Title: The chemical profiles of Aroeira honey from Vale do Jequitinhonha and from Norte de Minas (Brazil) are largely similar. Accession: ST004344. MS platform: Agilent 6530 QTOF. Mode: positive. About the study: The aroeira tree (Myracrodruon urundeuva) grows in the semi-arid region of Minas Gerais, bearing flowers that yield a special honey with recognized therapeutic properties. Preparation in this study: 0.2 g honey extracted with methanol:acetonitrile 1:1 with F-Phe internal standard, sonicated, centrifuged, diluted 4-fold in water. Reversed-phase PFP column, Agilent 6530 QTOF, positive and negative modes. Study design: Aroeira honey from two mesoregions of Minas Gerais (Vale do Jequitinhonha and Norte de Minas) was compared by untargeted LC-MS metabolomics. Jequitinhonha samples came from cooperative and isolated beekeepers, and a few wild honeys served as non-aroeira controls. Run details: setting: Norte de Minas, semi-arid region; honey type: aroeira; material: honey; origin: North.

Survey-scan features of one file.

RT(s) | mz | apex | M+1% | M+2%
155 | 469.063 | 1.1e3 | - | -
155 | 420.164 | 3.9e3 | - | -
155 | 301.141 | 3.2e3 | - | -
155 | 184.072 | 2.6e3 | - | -
155 | 1019.310 | 2.5e3 | 89 | -
155 | 316.113 | 2.1e3 | - | -
155 | 126.056 | 2.1e3 | - | -
155 | 280.099 | 2.0e3 | - | -
155 | 242.103 | 1.7e3 | - | -
155 | 272.118 | 1.3e3 | - | -
155 | 279.160 | 1.2e3 | - | -
155 | 187.075 | 1.1e3 | - | -
156 | 356.146 | 3.8e3 | - | -
156 | 858.267 | 2.6e3 | - | -
156 | 148.097 | 2.3e3 | - | -
156 | 1027.301 | 1.9e3 | 80 | -
156 | 1181.365 | 1.6e3 | 92 | -
156 | 1262.889 | 1.3e3 | - | -
156 | 677.197 | 9.9e2 | - | -
156 | 1037.809 | 3.7e3 | - | -
156 | 710.203 | 2.4e3 | - | -
156 | 1101.854 | 2.4e3 | - | -
156 | 1014.320 | 2.4e3 | - | -
156 | 1100.336 | 2.3e3 | 107 | -
156 | 1271.395 | 1.9e3 | 81 | -
156 | 1175.371 | 1.8e3 | - | -
156 | 773.103 | 1.2e3 | - | -
156 | 778.736 | 1.1e3 | - | -
157 | 1337.423 | 1.3e3 | 54 | -
157 | 214.081 | 1.3e3 | - | -
157 | 1352.422 | 1.1e3 | 116 | -
157 | 1353.428 | 1.6e3 | - | -
157 | 786.226 | 1.6e3 | - | -
157 | 1273.915 | 1.0e3 | - | -
158 | 1038.308 | 2.8e3 | - | -
158 | 602.230 | 2.1e3 | - | -
158 | 1038.811 | 1.4e3 | - | -
158 | 1355.432 | 1.3e3 | - | -
158 | 693.190 | 1.0e3 | - | -
158 | 1176.369 | 1.0e3 | - | -
158 | 1288.389 | 2.8e3 | 107 | -
158 | 370.156 | 1.5e3 | - | -
158 | 270.098 | 1.4e3 | - | -
158 | 1028.926 | 1.1e3 | - | -
159 | 644.238 | 4.2e3 | 31 | -
159 | 1361.931 | 2.2e3 | 48 | -
159 | 1369.917 | 1.3e3 | - | -
159 | 711.201 | 1.0e3 | - | -
159 | 1117.332 | 4.0e3 | 109 | -
159 | 1063.264 | 3.6e3 | 35 | -
159 | 1361.427 | 2.8e3 | 62 | -
159 | 482.185 | 2.7e3 | - | -
159 | 786.721 | 1.2e3 | - | -
160 | 849.269 | 3.0e3 | 96 | -
160 | 439.053 | 2.8e3 | - | -
160 | 282.108 | 2.0e3 | - | -
160 | 1198.358 | 1.9e3 | 81 | -
160 | 1102.357 | 1.8e3 | - | -
160 | 1442.450 | 1.6e3 | 91 | -
160 | 124.076 | 1.5e3 | - | -
160 | 511.125 | 1.5e3 | - | -
160 | 867.242 | 1.5e3 | - | -
160 | 156.076 | 1.4e3 | - | -
160 | 444.624 | 1.3e3 | - | -
160 | 1182.879 | 1.3e3 | - | -
160 | 705.186 | 4.5e3 | 30 | -
160 | 1190.369 | 4.0e3 | 104 | -
160 | 280.093 | 3.6e3 | - | -
160 | 434.118 | 2.6e3 | - | -
160 | 218.101 | 2.2e3 | - | -
160 | 597.189 | 2.2e3 | 99 | -
160 | 414.151 | 2.2e3 | - | -
160 | 769.746 | 1.9e3 | - | -
160 | 1083.267 | 1.2e3 | - | -
160 | 376.159 | 1.2e3 | - | -
160 | 442.105 | 1.1e3 | - | -
160 | 437.121 | 1.1e3 | - | -
161 | 613.164 | 4.3e3 | 46 | -
161 | 435.134 | 4.1e3 | 45 | -
161 | 686.203 | 3.5e3 | 68 | -
161 | 248.113 | 3.2e3 | - | -
161 | 508.163 | 2.7e3 | - | -
161 | 687.217 | 2.6e3 | - | -
161 | 172.097 | 2.4e3 | - | -
161 | 287.123 | 2.0e3 | - | -
161 | 321.049 | 2.0e3 | - | -
161 | 142.086 | 1.8e3 | - | -
161 | 382.135 | 1.7e3 | - | -
161 | 901.211 | 1.7e3 | 68 | -
161 | 513.121 | 1.5e3 | - | -
161 | 704.201 | 1.5e3 | - | -
161 | 266.122 | 1.4e3 | - | -
161 | 361.153 | 1.3e3 | - | -
161 | 358.148 | 1.3e3 | - | -
161 | 614.181 | 3.8e3 | 53 | -
161 | 378.176 | 3.6e3 | - | -
161 | 354.107 | 3.4e3 | - | -
161 | 264.143 | 3.3e3 | - | -
161 | 264.076 | 3.1e3 | 56 | -
161 | 174.112 | 3.0e3 | - | -
161 | 298.102 | 2.6e3 | - | -
161 | 288.110 | 2.4e3 | - | -
161 | 316.115 | 2.3e3 | - | -
161 | 263.563 | 2.1e3 | - | -
161 | 114.091 | 2.0e3 | - | -
161 | 398.158 | 2.0e3 | - | -
161 | 305.134 | 1.8e3 | - | -
161 | 526.149 | 1.7e3 | - | -
161 | 246.133 | 1.7e3 | - | -
161 | 254.115 | 1.5e3 | - | -
161 | 244.940 | 1.4e3 | - | -
161 | 161.028 | 1.3e3 | - | -
161 | 558.088 | 1.2e3 | - | -
161 | 412.184 | 1.2e3 | - | -
161 | 741.156 | 1.2e3 | - | -
161 | 288.145 | 1.0e3 | - | -
161 | 350.076 | 1.0e3 | - | -
162 | 397.043 | 3.3e3 | - | -
162 | 394.170 | 3.3e3 | - | -
162 | 191.541 | 3.2e3 | - | -
162 | 128.042 | 2.5e3 | - | -
162 | 739.161 | 2.3e3 | - | -
162 | 370.084 | 2.1e3 | - | -
162 | 468.173 | 2.0e3 | - | -
162 | 1047.293 | 1.9e3 | 52 | -
162 | 379.031 | 1.8e3 | - | -
162 | 453.114 | 1.8e3 | - | -
162 | 140.984 | 1.6e3 | - | -
162 | 423.081 | 1.5e3 | - | -
162 | 301.050 | 1.4e3 | - | -
162 | 273.029 | 1.4e3 | - | -
162 | 622.165 | 1.4e3 | - | -
162 | 549.095 | 1.2e3 | - | -
162 | 761.227 | 1.2e3 | - | -
162 | 255.071 | 1.1e3 | - | -
162 | 721.145 | 1.1e3 | - | -
162 | 579.100 | 4.5e3 | 23 | 35
162 | 664.206 | 3.9e3 | - | -
162 | 110.061 | 3.0e3 | - | -
162 | 337.022 | 2.7e3 | - | -
162 | 396.186 | 2.6e3 | - | -
162 | 533.149 | 2.4e3 | - | -
162 | 318.156 | 2.1e3 | - | -
162 | 289.053 | 1.9e3 | - | -
162 | 293.169 | 1.7e3 | - | -
162 | 340.152 | 1.6e3 | - | -
162 | 229.030 | 1.6e3 | - | -
162 | 369.028 | 1.4e3 | - | -
162 | 345.106 | 1.4e3 | - | -
162 | 657.070 | 1.0e3 | - | -
163 | 307.011 | 3.7e3 | - | -
163 | 291.039 | 3.0e3 | - | -
163 | 502.153 | 2.8e3 | - | -
163 | 277.050 | 2.8e3 | - | -
163 | 245.053 | 2.7e3 | - | -
163 | 295.012 | 2.5e3 | - | -
163 | 156.102 | 2.5e3 | - | -
163 | 205.030 | 1.8e3 | - | -
163 | 283.042 | 1.7e3 | - | -
163 | 271.041 | 1.6e3 | - | -
163 | 367.172 | 1.6e3 | - | -
163 | 279.003 | 1.4e3 | - | -
163 | 117.055 | 1.3e3 | - | -
163 | 100.932 | 1.3e3 | - | -
163 | 641.100 | 1.3e3 | - | -
163 | 156.020 | 1.2e3 | - | -
163 | 386.096 | 1.2e3 | - | -
163 | 355.110 | 1.1e3 | - | -
163 | 469.065 | 1.1e3 | - | -
163 | 589.127 | 9.8e2 | - | -
163 | 234.990 | 3.9e3 | - | -
163 | 243.018 | 1.7e3 | - | -
163 | 577.110 | 1.3e3 | - | -
163 | 649.127 | 1.2e3 | - | -
163 | 396.037 | 1.1e3 | - | -
164 | 198.969 | 4.5e3 | - | -
164 | 143.020 | 4.5e3 | - | -
164 | 126.948 | 4.3e3 | - | -
164 | 169.008 | 4.0e3 | - | -
164 | 433.019 | 3.8e3 | 24 | -
164 | 247.040 | 3.5e3 | - | -
164 | 152.986 | 3.2e3 | - | -
164 | 146.023 | 3.1e3 | - | -
164 | 707.221 | 3.0e3 | 40 | -
164 | 261.030 | 2.9e3 | - | -
164 | 289.000 | 2.6e3 | - | -
164 | 130.086 | 1.8e3 | - | -
164 | 275.063 | 1.7e3 | - | -
164 | 114.997 | 1.6e3 | - | -
164 | 369.076 | 1.3e3 | - | -
164 | 188.970 | 1.2e3 | - | -
164 | 387.039 | 1.0e3 | - | -
164 | 182.996 | 3.9e3 | - | -
164 | 187.018 | 3.5e3 | - | -
164 | 273.071 | 2.7e3 | - | -
164 | 167.022 | 2.6e3 | - | -
164 | 383.080 | 2.5e3 | - | -
164 | 272.965 | 2.2e3 | - | -
164 | 183.049 | 2.1e3 | - | -
164 | 241.029 | 2.0e3 | - | -
164 | 321.051 | 1.8e3 | - | -
164 | 275.992 | 1.6e3 | - | -
164 | 283.039 | 1.4e3 | - | -
164 | 257.053 | 1.2e3 | - | -
164 | 273.107 | 1.2e3 | - | -
164 | 415.055 | 1.1e3 | - | -
164 | 921.217 | 1.0e3 | - | -
165 | 171.022 | 1.9e3 | - | -
165 | 759.162 | 1.7e3 | - | -
165 | 316.996 | 1.5e3 | - | -
165 | 417.047 | 1.5e3 | - | -
165 | 113.022 | 1.2e3 | - | -
165 | 369.098 | 1.1e3 | - | -
165 | 219.018 | 3.4e3 | - | -
165 | 101.008 | 2.1e3 | - | -
165 | 136.048 | 1.9e3 | - | -
165 | 152.023 | 1.7e3 | - | -
165 | 182.536 | 1.5e3 | - | -
165 | 175.020 | 1.3e3 | - | -
165 | 495.017 | 1.3e3 | - | -
165 | 196.098 | 1.1e3 | - | -
165 | 332.969 | 1.0e3 | - | -
166 | 198.089 | 2.4e3 | - | -
166 | 331.062 | 2.1e3 | - | -
166 | 144.065 | 1.2e3 | - | -
166 | 192.043 | 1.1e3 | - | -
166 | 168.958 | 2.0e3 | - | -
166 | 291.113 | 2.0e3 | - | -
166 | 199.019 | 1.8e3 | - | -
166 | 211.018 | 1.4e3 | - | -
166 | 156.957 | 1.4e3 | - | -
166 | 140.023 | 1.3e3 | - | -
166 | 691.199 | 1.2e3 | - | -
166 | 310.140 | 1.1e3 | - | -
166 | 599.109 | 1.1e3 | - | -
167 | 124.992 | 2.2e3 | - | -
167 | 437.056 | 1.9e3 | - | -
167 | 279.041 | 1.8e3 | - | -
167 | 173.030 | 1.8e3 | - | -
167 | 159.023 | 1.5e3 | - | -
167 | 204.087 | 1.4e3 | - | -
167 | 235.062 | 1.3e3 | - | -
167 | 174.043 | 1.2e3 | - | -
167 | 416.163 | 1.1e3 | - | -
167 | 107.049 | 1.0e3 | - | -
167 | 286.093 | 2.5e3 | - | -
167 | 149.061 | 1.3e3 | - | -
167 | 462.159 | 1.2e3 | - | -
167 | 399.084 | 1.1e3 | - | -
168 | 122.097 | 3.2e3 | - | -
168 | 597.110 | 2.3e3 | - | -
168 | 415.103 | 2.0e3 | - | -
168 | 287.072 | 1.9e3 | - | -
168 | 585.115 | 1.6e3 | - | -
168 | 144.022 | 1.2e3 | - | -
168 | 423.067 | 1.2e3 | - | -
168 | 314.127 | 1.0e3 | - | -
168 | 366.166 | 2.7e3 | - | -
168 | 309.050 | 2.4e3 | - | -
168 | 295.061 | 2.0e3 | - | -
168 | 140.963 | 1.8e3 | - | -
168 | 577.155 | 1.5e3 | - | -
168 | 608.191 | 1.4e3 | - | -
168 | 113.023 | 1.2e3 | - | -
169 | 125.021 | 4.0e3 | - | -
169 | 265.000 | 2.1e3 | - | -
169 | 230.102 | 2.1e3 | - | -
169 | 198.112 | 2.1e3 | - | -
169 | 161.027 | 2.0e3 | - | -
169 | 445.112 | 1.1e3 | - | -
169 | 185.038 | 3.0e3 | - | -
169 | 331.058 | 2.0e3 | - | -
169 | 230.055 | 2.0e3 | - | -
169 | 170.034 | 1.6e3 | - | -
169 | 257.058 | 1.5e3 | - | -
169 | 157.050 | 1.4e3 | - | -
169 | 274.129 | 1.4e3 | - | -
169 | 411.089 | 1.2e3 | - | -
169 | 113.057 | 1.1e3 | - | -
169 | 142.993 | 1.0e3 | - | -
170 | 307.061 | 2.7e3 | - | -
170 | 415.101 | 2.3e3 | - | -
170 | 128.986 | 2.2e3 | - | -
170 | 397.096 | 2.0e3 | - | -
170 | 300.977 | 1.8e3 | - | -
170 | 377.103 | 1.8e3 | - | -
170 | 441.179 | 1.8e3 | 36 | -
170 | 137.016 | 1.8e3 | - | -
170 | 296.578 | 1.7e3 | - | -
170 | 127.074 | 1.2e3 | - | -
170 | 271.045 | 1.1e3 | - | -
170 | 467.067 | 1.1e3 | - | -
170 | 129.055 | 1.0e3 | - | -
170 | 319.100 | 4.1e3 | 22 | -
170 | 145.009 | 3.3e3 | - | -
170 | 110.048 | 3.2e3 | - | -
170 | 249.031 | 2.5e3 | - | -
170 | 465.070 | 2.3e3 | - | -
170 | 133.050 | 2.1e3 | - | -
170 | 325.022 | 2.1e3 | - | -
170 | 325.074 | 1.4e3 | - | -
170 | 383.082 | 1.3e3 | - | -
170 | 204.980 | 1.3e3 | - | -
170 | 129.072 | 1.1e3 | - | -
170 | 136.990 | 1.1e3 | - | -
170 | 337.163 | 1.1e3 | - | -
171 | 393.101 | 2.2e3 | - | -
171 | 542.176 | 1.5e3 | - | -
171 | 176.035 | 1.1e3 | - | -
171 | 114.948 | 3.7e3 | - | -
171 | 295.012 | 1.8e3 | - | -
171 | 274.132 | 1.5e3 | - | -
171 | 307.098 | 1.4e3 | - | -
171 | 265.049 | 1.2e3 | - | -
171 | 302.085 | 1.1e3 | - | -
171 | 131.015 | 1.0e3 | - | -
172 | 158.081 | 3.1e3 | - | -
172 | 381.139 | 3.0e3 | - | -
172 | 126.970 | 1.9e3 | - | -
172 | 437.122 | 1.6e3 | - | -
172 | 390.138 | 1.5e3 | - | -
172 | 525.142 | 1.3e3 | - | -
172 | 923.012 | 1.3e3 | - | -
172 | 191.539 | 1.3e3 | - | -
172 | 298.110 | 1.2e3 | - | -
172 | 486.181 | 1.1e3 | - | -
172 | 422.166 | 2.9e3 | - | -
172 | 112.076 | 2.6e3 | - | -
172 | 319.062 | 1.8e3 | - | -
172 | 479.044 | 1.6e3 | - | -
172 | 205.059 | 1.3e3 | - | -
172 | 207.029 | 1.3e3 | - | -
172 | 149.060 | 1.3e3 | - | -
172 | 243.015 | 1.1e3 | - | -
172 | 199.056 | 1.1e3 | - | -
172 | 103.039 | 1.0e3 | - | -
173 | 332.966 | 2.1e3 | - | -
173 | 167.027 | 2.0e3 | - | -
173 | 417.048 | 1.7e3 | - | -
173 | 335.129 | 1.7e3 | - | -
173 | 451.141 | 1.7e3 | - | -
173 | 110.011 | 1.6e3 | - | -
173 | 212.922 | 1.1e3 | - | -
173 | 234.144 | 1.1e3 | - | -
173 | 185.002 | 1.1e3 | - | -
173 | 217.030 | 1.1e3 | - | -
173 | 276.145 | 1.1e3 | - | -
173 | 140.986 | 2.5e3 | - | -
173 | 279.039 | 2.4e3 | - | -
173 | 203.099 | 2.4e3 | - | -
173 | 437.126 | 1.9e3 | - | -
173 | 159.023 | 1.8e3 | - | -
173 | 361.083 | 1.7e3 | - | -
173 | 171.021 | 1.3e3 | - | -
173 | 453.028 | 1.3e3 | - | -
173 | 199.028 | 1.3e3 | - | -
174 | 114.091 | 1.8e3 | - | -
174 | 252.956 | 1.7e3 | - | -
174 | 301.017 | 1.3e3 | - | -
174 | 212.057 | 1.2e3 | - | -
174 | 182.535 | 1.2e3 | - | -
174 | 176.969 | 1.2e3 | - | -
174 | 599.106 | 1.2e3 | - | -
174 | 100.934 | 1.3e3 | - | -
174 | 215.014 | 1.2e3 | - | -
174 | 280.993 | 1.2e3 | - | -
174 | 192.048 | 1.0e3 | - | -
175 | 348.099 | 3.3e3 | - | -
175 | 313.101 | 1.4e3 | - | -
175 | 189.012 | 1.3e3 | - | -
175 | 288.143 | 1.1e3 | - | -
175 | 212.052 | 1.0e3 | - | -
175 | 112.992 | 1.0e3 | - | -
175 | 437.056 | 2.7e3 | - | -
175 | 333.078 | 1.7e3 | - | -
175 | 183.027 | 1.5e3 | - | -
175 | 383.077 | 1.3e3 | - | -
175 | 276.081 | 1.2e3 | - | -
175 | 204.084 | 1.2e3 | - | -
175 | 160.096 | 1.1e3 | - | -
175 | 397.040 | 1.0e3 | - | -
176 | 280.135 | 3.0e3 | - | -
176 | 120.055 | 1.7e3 | - | -
176 | 182.964 | 1.0e3 | - | -
176 | 143.081 | 1.0e3 | - | -
176 | 142.996 | 1.0e3 | - | -
176 | 100.957 | 1.0e3 | - | -
176 | 290.093 | 3.2e3 | - | -
176 | 126.056 | 2.7e3 | - | -
176 | 263.129 | 1.1e3 | - | -
176 | 303.116 | 1.1e3 | - | -
176 | 394.172 | 1.0e3 | - | -
177 | 259.080 | 2.3e3 | - | -
177 | 244.118 | 2.2e3 | - | -
177 | 290.095 | 1.9e3 | - | -
177 | 287.075 | 1.5e3 | - | -
177 | 110.064 | 1.1e3 | - | -
177 | 274.092 | 1.0e3 | - | -
177 | 497.057 | 2.7e3 | - | -
177 | 136.076 | 1.7e3 | - | -
